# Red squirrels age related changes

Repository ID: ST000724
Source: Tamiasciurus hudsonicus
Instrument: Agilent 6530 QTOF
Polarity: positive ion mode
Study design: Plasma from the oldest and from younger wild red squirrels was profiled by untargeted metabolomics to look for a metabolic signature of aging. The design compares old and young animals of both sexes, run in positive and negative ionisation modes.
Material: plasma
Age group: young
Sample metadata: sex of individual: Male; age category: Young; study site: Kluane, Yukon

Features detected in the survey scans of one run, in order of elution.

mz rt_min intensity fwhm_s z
621.547 27.09 3.1e3 5 1
330.251 27.10 8.5e3 7 2
763.180 27.10 4.4e3 7 1
705.502 27.10 3.2e3 6 1
666.605 27.10 1.5e4 7 -
949.712 27.10 5.5e3 28 1
701.507 27.10 3.6e3 5 -
659.505 27.10 3.6e3 9 1
693.543 27.11 2.9e3 9 1
668.536 27.14 1.2e4 6 -
721.575 27.15 1.3e4 8 1
810.599 27.16 2.9e3 23 -
420.319 27.18 1.3e4 9 2
919.730 27.19 2.7e3 3 -
896.610 27.20 3.8e3 7 -
881.626 27.20 3.8e3 5 1
559.416 27.21 2.7e3 7 1
815.695 27.22 3.6e3 5 -
909.751 27.26 4.0e3 17 -
827.688 27.31 4.4e3 11 1
185.110 27.31 2.9e3 40 -
888.647 27.32 4.9e3 8 -
753.474 27.32 3.9e3 7 1
167.068 27.32 3.0e3 42 -
866.664 27.33 1.0e4 10 1
711.572 27.33 2.8e3 21 -
889.654 27.35 3.3e3 6 -
933.722 27.35 3.1e3 20 -
596.479 27.36 2.6e3 6 -
733.545 27.38 4.6e3 12 1
909.769 27.41 5.0e3 121 -
827.668 27.41 3.7e3 16 -
910.750 27.41 2.7e3 10 -
535.408 27.41 6.5e3 19 -
596.474 27.41 3.1e3 13 -
947.699 27.42 2.6e3 30 -
441.311 27.43 4.2e3 10 -
864.647 27.45 1.3e4 8 1
440.809 27.46 6.7e3 9 -
922.611 27.46 2.7e3 9 -
929.736 27.46 2.8e3 38 -
834.679 27.47 1.1e4 8 1
535.908 27.47 4.3e3 17 -
760.567 27.48 3.7e3 7 -
676.622 27.49 1.6e4 8 1
654.640 27.49 6.3e3 8 1
965.720 27.50 2.9e3 33 -
910.740 27.51 3.0e3 13 -
595.470 27.53 6.5e3 38 -
631.529 27.54 5.9e3 6 1
167.069 27.56 2.9e3 11 -
185.991 27.56 2.9e3 4 -
669.544 27.56 1.6e4 9 1
695.700 27.57 2.7e3 8 1
717.546 27.58 5.2e3 29 -
667.670 27.59 3.5e3 8 1
951.725 27.59 3.0e3 81 -
622.614 27.60 1.8e4 7 1
604.602 27.60 1.0e4 7 1
671.557 27.62 4.8e3 11 1
573.430 27.62 4.6e3 9 1
718.550 27.62 2.8e3 28 -
868.680 27.64 4.1e3 11 1
596.477 27.66 3.0e3 22 -
827.678 27.67 3.2e3 23 -
760.564 27.68 5.2e3 12 -
759.558 27.71 9.2e3 13 -
787.611 27.72 2.9e3 15 -
563.445 27.73 4.6e3 37 -
185.113 27.73 2.6e3 9 -
741.551 27.75 6.4e3 12 1
735.565 27.79 3.2e3 25 -
630.617 27.80 3.7e3 6 -
648.629 27.81 6.4e3 8 1
143.031 27.81 4.6e3 173 -
564.929 27.83 4.5e3 21 2
305.007 27.83 2.9e3 6 -
641.528 27.85 2.8e3 10 1
564.432 27.87 7.7e3 25 -
687.569 27.87 3.6e3 24 1
272.949 27.87 2.7e3 40 -
553.432 27.89 2.8e3 25 -
683.524 27.91 5.7e3 7 1
158.999 27.95 3.5e3 165 -
743.562 27.96 3.5e3 13 1
427.327 27.97 1.5e4 10 2
910.624 27.97 4.1e3 7 1
895.674 27.98 4.4e3 5 1
147.954 28.01 2.8e3 53 -
955.757 28.03 5.3e3 19 1
619.528 28.06 7.5e3 8 1
167.070 28.06 2.8e3 4 -
760.568 28.09 3.3e3 22 -
733.571 28.12 5.3e3 13 1
305.006 28.14 2.7e3 5 -
185.112 28.14 2.7e3 12 -
670.606 28.17 3.6e3 9 1
742.551 28.18 3.4e3 9 -
743.562 28.20 2.8e3 22 -
715.530 28.21 1.2e4 14 1
